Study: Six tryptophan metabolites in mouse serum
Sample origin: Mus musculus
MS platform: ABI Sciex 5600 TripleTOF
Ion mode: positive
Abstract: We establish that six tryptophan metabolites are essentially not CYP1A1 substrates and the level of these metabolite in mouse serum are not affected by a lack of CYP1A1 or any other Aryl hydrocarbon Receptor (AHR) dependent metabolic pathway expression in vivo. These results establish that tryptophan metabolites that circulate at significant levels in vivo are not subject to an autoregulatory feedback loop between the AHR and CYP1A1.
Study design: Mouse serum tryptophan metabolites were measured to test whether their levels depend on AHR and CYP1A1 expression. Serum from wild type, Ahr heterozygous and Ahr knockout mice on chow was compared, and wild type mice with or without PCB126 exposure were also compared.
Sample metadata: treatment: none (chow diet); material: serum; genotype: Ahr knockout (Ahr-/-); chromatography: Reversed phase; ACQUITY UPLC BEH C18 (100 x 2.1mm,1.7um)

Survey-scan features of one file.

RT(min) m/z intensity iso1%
12.22 473.326 2.8e3 37
12.22 335.184 1.5e3 -
12.30 425.215 8.4e4 -
12.30 403.233 2.4e4 23
12.30 385.222 5.4e3 -
12.30 253.143 3.6e3 -
12.30 583.253 3.6e3 -
12.30 397.183 3.0e3 29
12.30 815.562 2.9e3 -
12.30 427.220 2.0e3 -
12.35 817.581 7.9e5 65
12.35 840.568 5.8e5 -
12.35 373.274 5.7e5 28
12.35 839.564 4.5e5 -
12.35 355.263 4.5e5 -
12.35 431.277 1.3e5 30
12.35 391.285 3.9e4 -
12.35 834.608 3.6e4 46
12.35 426.322 2.8e4 24
12.35 454.350 7.6e3 -
12.35 898.525 3.4e3 -
12.35 802.587 3.3e3 -
12.35 506.240 2.6e3 39
12.39 453.340 2.3e3 -
12.43 325.199 7.0e4 -
12.43 481.243 4.0e3 -
12.43 237.149 1.6e3 -
12.43 536.334 1.6e3 -
12.48 469.330 1.6e3 -
12.48 409.162 1.5e3 -
12.52 469.240 9.2e3 28
12.52 616.176 4.7e3 39
12.52 464.282 4.1e3 41
12.52 457.331 2.1e3 -
12.52 482.293 1.6e3 -
12.56 391.284 1.5e4 24
12.61 397.219 8.9e3 -
12.61 389.267 4.4e3 -
12.61 400.242 4.3e3 -
12.61 229.143 3.5e3 -
12.61 257.174 2.4e3 -
12.61 463.307 2.0e3 -
12.65 371.259 3.6e3 23
12.65 429.259 1.5e3 -
12.65 307.263 1.4e3 -
12.69 357.278 1.4e4 33
12.69 455.315 6.1e3 29
12.69 367.209 3.8e3 -
12.69 411.235 3.7e3 26
12.69 437.305 2.1e3 -
12.69 394.294 1.8e3 -
12.74 370.295 2.0e4 -
12.74 584.333 1.3e4 -
12.74 606.315 3.8e3 -
12.74 393.287 2.1e3 -
12.74 524.279 1.6e3 -
12.78 391.284 1.8e4 -
12.78 437.194 1.0e4 -
12.78 560.334 9.1e3 31
12.78 374.277 3.2e3 -
12.78 582.315 2.9e3 -
12.78 487.304 2.3e3 -
12.78 375.287 2.2e3 -
12.87 378.240 9.5e3 18
12.91 339.214 1.2e4 -
12.91 299.222 7.0e3 -
12.91 443.274 2.0e3 -
12.91 500.303 1.8e3 -
12.91 267.158 1.7e3 -
12.91 257.174 1.4e3 -
12.95 562.350 1.5e3 41
13.04 497.292 2.7e3 46
13.04 425.252 2.2e3 -
13.08 415.212 7.5e4 27
13.08 437.193 5.2e4 27
13.08 460.269 3.1e4 35
13.08 337.236 2.1e3 -
13.08 281.138 1.4e3 -
13.12 195.101 2.8e3 -
13.12 588.365 2.4e3 -
13.12 167.070 2.0e3 -
13.12 526.292 1.9e3 -
13.17 471.309 2.3e3 -
13.21 492.306 2.7e3 -
13.30 257.175 2.9e4 -
13.30 441.336 7.3e3 -
13.30 353.230 4.9e3 -
13.30 313.238 2.7e3 -
13.30 492.241 2.5e3 -
13.30 768.548 1.6e3 -
13.30 815.619 1.5e3 -
13.34 373.273 9.2e3 -
13.34 858.596 1.7e3 -
13.38 357.279 1.9e5 30
13.38 808.581 7.2e4 46
13.38 380.256 3.9e4 24
13.38 785.591 3.1e4 -
13.38 375.289 1.0e4 -
13.38 339.268 7.1e3 -
13.38 834.597 6.8e3 -
